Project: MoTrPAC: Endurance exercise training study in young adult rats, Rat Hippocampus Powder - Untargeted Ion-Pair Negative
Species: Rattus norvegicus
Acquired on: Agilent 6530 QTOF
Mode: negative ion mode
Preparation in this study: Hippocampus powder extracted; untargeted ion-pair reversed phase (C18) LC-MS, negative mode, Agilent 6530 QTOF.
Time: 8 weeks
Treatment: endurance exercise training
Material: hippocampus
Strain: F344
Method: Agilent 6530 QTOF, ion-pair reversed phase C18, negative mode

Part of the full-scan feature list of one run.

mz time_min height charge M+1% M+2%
608.323 15.53 2.5e3 - - -
1194.164 15.53 2.1e3 - - -
1109.186 15.53 1.9e3 - - -
654.364 15.53 1.6e3 - - -
912.488 15.53 1.5e3 - - -
592.359 15.53 1.3e3 - - -
578.347 15.53 1.2e3 - - -
444.307 15.53 1.1e3 - - -
521.261 15.55 4.7e3 - - -
537.321 15.55 2.5e3 - - -
579.441 15.55 1.9e3 - - -
925.538 15.55 1.6e3 1 85 -
929.503 15.55 1.4e3 - - -
725.395 15.55 1.2e3 - - -
691.216 15.57 3.8e3 - - -
606.239 15.57 2.9e3 - - -
776.192 15.57 2.3e3 - - -
707.391 15.57 2.2e3 - - -
971.865 15.57 2.1e3 - - -
946.148 15.57 2.0e3 - - -
883.543 15.57 2.0e3 - - -
861.172 15.57 1.9e3 - - -
1116.106 15.57 1.6e3 - - -
518.287 15.57 1.5e3 - - -
1031.127 15.57 1.5e3 - - -
739.434 15.57 1.2e3 - - -
965.532 15.57 1.1e3 - - -
549.243 15.58 4.4e3 1 42 -
558.260 15.58 3.9e3 - - -
558.166 15.58 3.8e3 - - -
1040.656 15.58 3.0e3 1 85 -
762.506 15.58 2.2e3 1 39 -
487.140 15.58 2.1e3 - - -
726.393 15.58 1.8e3 - - -
557.392 15.58 1.7e3 - - -
643.236 15.58 1.6e3 - - -
799.410 15.60 4.9e3 1 57 -
796.438 15.60 4.9e3 1 50 -
485.144 15.60 4.4e3 - - -
631.257 15.60 4.0e3 - - -
1037.680 15.60 3.6e3 1 71 -
640.170 15.60 2.5e3 - - -
716.235 15.60 2.5e3 - - -
801.216 15.60 2.4e3 - - -
637.195 15.60 2.1e3 - - -
643.144 15.60 2.0e3 - - -
793.460 15.60 2.0e3 - - -
881.416 15.60 1.9e3 - - -
782.569 15.60 1.8e3 - - -
794.463 15.60 1.6e3 - - -
690.394 15.60 1.2e3 - - -
1141.127 15.60 1.2e3 - - -
390.268 15.62 4.2e3 1 35 -
609.278 15.62 4.1e3 1 33 -
634.219 15.62 1.9e3 - - -
1049.844 15.62 1.4e3 1 85 -
718.421 15.62 1.3e3 - - -
602.513 15.62 1.1e3 - - -
470.259 15.63 4.7e3 1 29 15
511.305 15.63 4.5e3 - - -
873.501 15.63 2.0e3 1 68 -
609.351 15.63 1.9e3 - - -
339.206 15.63 1.8e3 - - -
538.350 15.63 1.5e3 - - -
972.869 15.63 1.5e3 - - -
886.197 15.63 1.2e3 - - -
541.327 15.65 1.7e3 - - -
676.390 15.65 1.7e3 - - -
921.508 15.65 1.4e3 - - -
594.340 15.65 1.4e3 - - -
939.522 15.65 1.4e3 - - -
882.614 15.65 1.3e3 - - -
699.388 15.65 1.3e3 - - -
1032.564 15.67 5.0e3 1 51 -
571.337 15.67 4.8e3 - - -
1117.542 15.67 3.2e3 1 74 -
714.258 15.67 1.9e3 - - -
130.944 15.67 1.9e3 - - -
589.389 15.67 1.8e3 - - -
402.297 15.67 1.6e3 - - -
711.285 15.67 1.5e3 - - -
708.309 15.67 1.5e3 - - -
983.644 15.67 1.5e3 1 61 -
690.429 15.67 1.5e3 - - -
914.505 15.67 1.4e3 - - -
957.629 15.67 1.4e3 1 67 -
410.162 15.67 1.3e3 - - -
733.407 15.67 1.2e3 - - -
634.338 15.68 4.7e3 1 40 -
629.282 15.68 3.6e3 - - -
581.453 15.68 3.6e3 1 40 -
626.307 15.68 3.5e3 - - -
923.525 15.68 2.0e3 - - -
559.473 15.68 1.7e3 - - -
339.199 15.68 1.5e3 - - -
650.368 15.68 1.5e3 - - -
312.173 15.68 1.4e3 - - -
736.435 15.68 1.2e3 - - -
826.478 15.68 1.2e3 - - -
568.356 15.70 3.8e3 - - -
443.239 15.70 3.1e3 1 23 -
446.214 15.70 3.0e3 - - -
449.189 15.70 1.8e3 - - -
826.271 15.70 1.7e3 - - -
719.311 15.70 1.4e3 - - -
739.416 15.70 1.4e3 - - -
370.297 15.70 1.3e3 - - -
564.367 15.72 3.4e3 1 37 -
438.299 15.72 1.6e3 - - -
998.168 15.72 1.4e3 - - -
537.321 15.72 1.3e3 - - -
822.273 15.72 1.2e3 - - -
924.529 15.73 1.4e3 - - -
474.978 15.73 1.1e3 - - -
947.523 15.75 1.3e3 1 72 -
384.313 15.75 1.2e3 - - -
565.287 15.77 1.4e3 - - -
652.381 15.77 1.4e3 - - -
769.427 15.77 1.3e3 - - -
621.336 15.77 1.2e3 - - -
674.400 15.77 1.2e3 - - -
480.309 15.78 5.1e3 - - -
540.366 15.78 4.1e3 - - -
805.439 15.78 3.7e3 1 60 -
627.434 15.78 2.1e3 - - -
798.273 15.78 1.3e3 - - -
883.253 15.78 1.1e3 - - -
952.403 15.80 2.8e3 1 57 -
1010.240 15.80 2.1e3 - - -
1028.434 15.80 1.5e3 - - -
974.384 15.80 1.3e3 - - -
756.308 15.80 1.2e3 - - -
771.450 15.80 1.1e3 - - -
670.330 15.82 4.0e3 - - -
840.284 15.82 3.5e3 - - -
925.261 15.82 3.1e3 1 49 -
1095.216 15.82 2.2e3 - - -
929.513 15.82 1.3e3 - - -
920.545 15.82 1.2e3 - - -
667.356 15.82 1.2e3 - - -
464.312 15.83 3.4e3 - - -
415.307 15.83 3.3e3 1 41 -
465.321 15.85 2.8e3 1 38 -
681.334 15.85 1.2e3 - - -
506.326 15.87 3.1e3 1 33 -
546.318 15.87 1.6e3 - - -
889.515 15.87 1.3e3 - - -
1054.348 15.87 1.2e3 - - -
596.356 15.88 3.9e3 1 61 -
566.382 15.88 3.2e3 1 36 -
610.372 15.88 3.1e3 - - -
1032.368 15.88 2.9e3 1 42 27
414.226 15.88 2.1e3 - - -
695.349 15.88 1.2e3 - - -
701.398 15.90 4.1e3 1 37 -
908.530 15.90 1.4e3 1 65 -
411.252 15.90 1.4e3 - - -
696.351 15.90 1.3e3 - - -
909.270 15.90 1.2e3 - - -
401.899 15.92 3.5e3 - - -
712.440 15.92 3.3e3 1 32 -
611.370 15.92 3.2e3 - - -
905.515 15.92 2.0e3 1 45 -
877.501 15.92 2.0e3 1 59 -
698.421 15.92 1.8e3 1 45 -
800.394 15.92 1.8e3 - - -
898.507 15.92 1.5e3 1 79 -
666.396 15.92 1.4e3 - - -
556.981 15.92 1.1e3 - - -
305.249 15.93 5.1e3 - - -
390.226 15.93 1.4e3 - - -
680.414 15.93 1.3e3 1 38 -
387.250 15.93 1.3e3 - - -
484.277 15.93 1.2e3 - - -
790.585 15.93 1.1e3 - - -
552.353 15.95 2.8e3 - - -
748.435 15.95 1.2e3 - - -
751.410 15.95 1.1e3 - - -
990.173 15.97 4.0e3 1 35 -
1075.152 15.97 3.5e3 1 28 -
805.983 15.97 1.9e3 - - -
647.290 15.97 1.7e3 - - -
966.000 15.97 1.7e3 - - -
1058.386 15.97 1.3e3 - - -
543.306 15.97 1.2e3 - - -
437.266 15.97 1.2e3 - - -
905.197 15.98 4.8e3 1 28 -
1160.128 15.98 3.8e3 1 23 -
574.333 15.98 2.0e3 - - -
961.623 15.98 1.5e3 - - -
367.285 15.98 1.4e3 - - -
562.357 16.00 2.9e3 - - -
1088.651 16.00 2.5e3 1 64 -
283.264 16.00 2.1e3 - - -
835.538 16.00 1.2e3 - - -
1003.673 16.02 5.3e3 1 61 -
1173.628 16.02 2.1e3 1 75 -
1051.518 16.02 1.6e3 - - -
746.383 16.02 1.4e3 - - -
848.535 16.02 1.2e3 - - -
749.359 16.03 2.1e3 1 53 -
789.445 16.03 2.0e3 1 58 -
508.340 16.03 1.7e3 - - -
1105.740 16.03 1.7e3 - - -
568.360 16.03 1.4e3 - - -
837.311 16.05 2.3e3 1 33 -
949.538 16.05 1.3e3 - - -
558.331 16.05 1.3e3 - - -
860.600 16.07 4.2e3 1 44 -
863.574 16.07 3.6e3 1 56 -
945.576 16.07 1.6e3 - - -
305.249 16.08 4.2e3 1 25 -
504.217 16.08 3.5e3 - - -
501.242 16.08 3.0e3 - - -
425.188 16.08 2.9e3 1 24 -
752.332 16.08 2.9e3 - - -
811.677 16.08 2.9e3 - - -
506.326 16.08 2.8e3 1 32 -
437.145 16.08 2.6e3 - - -
507.192 16.08 2.3e3 1 35 -
700.434 16.08 1.9e3 - - -
697.462 16.08 1.6e3 - - -
948.551 16.08 1.4e3 - - -
510.165 16.08 1.3e3 - - -
923.864 16.08 1.3e3 - - -
618.434 16.10 4.6e3 - - -
585.528 16.10 4.5e3 1 36 15
586.217 16.10 1.6e3 - - -
589.196 16.10 1.6e3 - - -
590.346 16.10 1.4e3 - - -
924.869 16.10 1.3e3 - - -
583.245 16.10 1.2e3 - - -
1182.199 16.10 1.2e3 - - -
630.386 16.10 1.1e3 - - -
866.301 16.12 2.1e3 1 44 -
732.620 16.12 1.5e3 - - -
1121.231 16.13 1.3e3 - - -
528.474 16.13 1.1e3 - - -
951.279 16.15 1.6e3 1 59 -
495.299 16.15 1.5e3 - - -
1036.257 16.15 1.3e3 - - -
781.323 16.15 1.3e3 - - -
559.472 16.17 4.5e3 1 33 -
696.347 16.17 2.5e3 - - -
904.551 16.17 1.7e3 - - -
641.472 16.17 1.2e3 - - -
537.490 16.18 3.3e3 1 41 -
907.531 16.18 3.0e3 1 55 -
604.361 16.18 1.7e3 - - -
709.407 16.18 1.2e3 - - -
413.268 16.20 4.1e3 - - -
949.882 16.20 1.5e3 1 76 44
886.571 16.20 1.3e3 - - -
451.204 16.21 4.9e3 1 21 -
670.463 16.21 4.2e3 1 49 -
804.614 16.21 4.0e3 1 57 40
530.233 16.21 3.6e3 1 26 -
527.258 16.21 2.2e3 - - -
533.207 16.21 2.2e3 - - -
611.543 16.21 1.9e3 - - -
889.725 16.21 1.8e3 1 64 38
536.182 16.21 1.7e3 - - -
231.944 16.21 1.6e3 - - -
717.506 16.21 1.5e3 - - -
618.184 16.21 1.5e3 - - -
720.479 16.21 1.5e3 - - -
612.548 16.21 1.4e3 - - -
732.613 16.21 1.2e3 - - -
613.528 16.21 1.2e3 - - -
669.456 16.21 1.1e3 - - -
752.466 16.23 2.7e3 - - -
463.160 16.23 2.5e3 - - -
615.210 16.23 1.9e3 - - -
953.041 16.23 1.8e3 - - -
732.452 16.23 1.4e3 1 43 -
612.236 16.23 1.3e3 1 47 -
939.739 16.23 1.1e3 - - -
949.536 16.25 1.3e3 - - -
719.248 16.30 3.7e3 1 34 -
923.549 16.30 1.3e3 1 45 -
634.270 16.31 4.7e3 1 37 -
804.224 16.31 4.0e3 1 27 -
889.201 16.31 2.9e3 1 37 -
974.179 16.31 2.7e3 - - -
546.318 16.31 2.6e3 - - -
1059.159 16.31 2.4e3 - - -
1144.134 16.31 1.9e3 - - -
435.288 16.31 1.5e3 - - -
527.309 16.31 1.1e3 - - -
882.516 16.36 1.5e3 - - -
886.559 16.36 1.2e3 1 69 -
629.450 16.38 1.5e3 - - -
492.320 16.40 2.2e3 1 37 -
569.359 16.40 1.6e3 - - -
490.336 16.40 1.3e3 - - -
444.316 16.41 2.1e3 1 35 -
1049.011 16.41 1.7e3 2 130 -
998.743 16.43 1.2e3 - - -
763.543 16.45 2.4e3 - - -
443.247 16.45 1.6e3 - - -
868.562 16.45 1.5e3 - - -
889.521 16.46 3.5e3 1 47 -
307.265 16.46 2.8e3 - - -
859.510 16.46 1.4e3 - - -
913.581 16.48 1.9e3 1 87 -
886.559 16.48 1.8e3 - - -
931.531 16.51 2.1e3 - - -
861.505 16.53 3.1e3 1 68 -
880.499 16.53 1.6e3 - - -
929.112 16.53 1.2e3 - - -
1104.033 16.53 1.2e3 1 81 -
1115.502 16.55 3.7e3 2 103 -
932.520 16.55 1.8e3 - - -
937.569 16.55 1.5e3 - - -
1094.015 16.56 2.0e3 2 122 -
269.249 16.56 2.0e3 - - -
354.226 16.56 1.3e3 - - -
812.507 16.56 1.2e3 - - -
1083.023 16.58 4.1e3 2 114 -
1157.992 16.58 1.8e3 2 113 -
1136.508 16.58 1.2e3 2 175 -
464.316 16.60 4.0e3 - - -
933.539 16.60 2.0e3 - - -
572.314 16.60 1.2e3 - - -
748.484 16.61 1.6e3 1 34 -
527.311 16.61 1.2e3 - - -
826.492 16.63 1.8e3 1 54 -
459.330 16.63 1.1e3 - - -
571.370 16.65 1.5e3 - - -
824.477 16.65 1.3e3 - - -
494.299 16.68 3.1e3 - - -
908.535 16.68 1.2e3 - - -
835.516 16.71 2.6e3 1 65 -
794.532 16.71 1.6e3 - - -
494.327 16.71 1.5e3 - - -
878.513 16.71 1.4e3 - - -
832.538 16.71 1.1e3 1 63 -
820.561 16.73 1.5e3 - - -
477.953 16.73 1.1e3 - - -
767.558 16.75 2.3e3 - - -
1018.481 16.75 1.6e3 - - -
474.978 16.75 1.5e3 - - -
417.323 16.76 3.6e3 - - -
891.536 16.76 2.4e3 1 64 -
852.537 16.76 1.2e3 - - -
513.992 16.76 1.1e3 - - -
933.520 16.78 2.1e3 - - -
651.404 16.78 1.6e3 - - -
795.548 16.78 1.6e3 - - -
1106.472 16.78 1.2e3 - - -
63.993 16.78 1.1e3 - - -
669.447 16.78 1.1e3 - - -
848.527 16.80 4.0e3 - - -
392.975 16.80 1.1e3 - - -
828.504 16.80 1.1e3 - - -
1189.443 16.81 4.5e3 1 53 -
544.281 16.81 2.8e3 1 45 -
458.331 16.83 2.0e3 - - -
929.539 16.83 1.2e3 - - -
793.536 16.85 3.0e3 - - -
876.548 16.85 1.3e3 - - -
917.550 16.85 1.2e3 1 78 -
1094.517 16.85 1.2e3 - - -
495.301 16.86 1.2e3 - - -
1062.522 16.88 1.8e3 1 55 -
794.558 16.88 1.2e3 - - -
551.033 16.88 1.1e3 - - -
1103.459 16.90 1.2e3 - - -
1094.014 16.90 1.2e3 - - -
1105.470 16.91 2.9e3 - - -
793.545 16.91 2.8e3 - - -
791.519 16.91 2.7e3 - - -
706.550 16.91 1.4e3 - - -
838.557 16.91 1.4e3 - - -
1083.025 16.93 1.9e3 2 138 -
833.494 16.93 1.8e3 - - -
859.519 16.93 1.5e3 1 63 -
484.276 16.93 1.4e3 - - -
903.575 16.93 1.2e3 - - -
830.521 16.95 1.5e3 1 57 -
819.631 16.95 1.5e3 - - -
929.551 16.95 1.3e3 - - -
796.539 16.95 1.3e3 - - -
1054.229 16.95 1.3e3 - - -
867.571 16.95 1.2e3 - - -
610.409 16.95 1.2e3 1 61 -
876.497 16.95 1.1e3 - - -
1018.012 16.96 3.7e3 2 122 -
903.469 16.96 2.6e3 2 77 -
793.581 16.96 2.0e3 - - -
915.530 16.96 1.6e3 - - -
613.384 16.96 1.4e3 - - -
733.552 16.96 1.4e3 - - -
904.529 16.98 1.2e3 - - -
792.521 17.00 1.4e3 - - -
1060.500 17.00 1.2e3 2 112 -
667.432 17.00 1.2e3 - - -
842.578 17.01 1.6e3 - - -
886.564 17.03 2.1e3 - - -
639.399 17.03 2.0e3 - - -
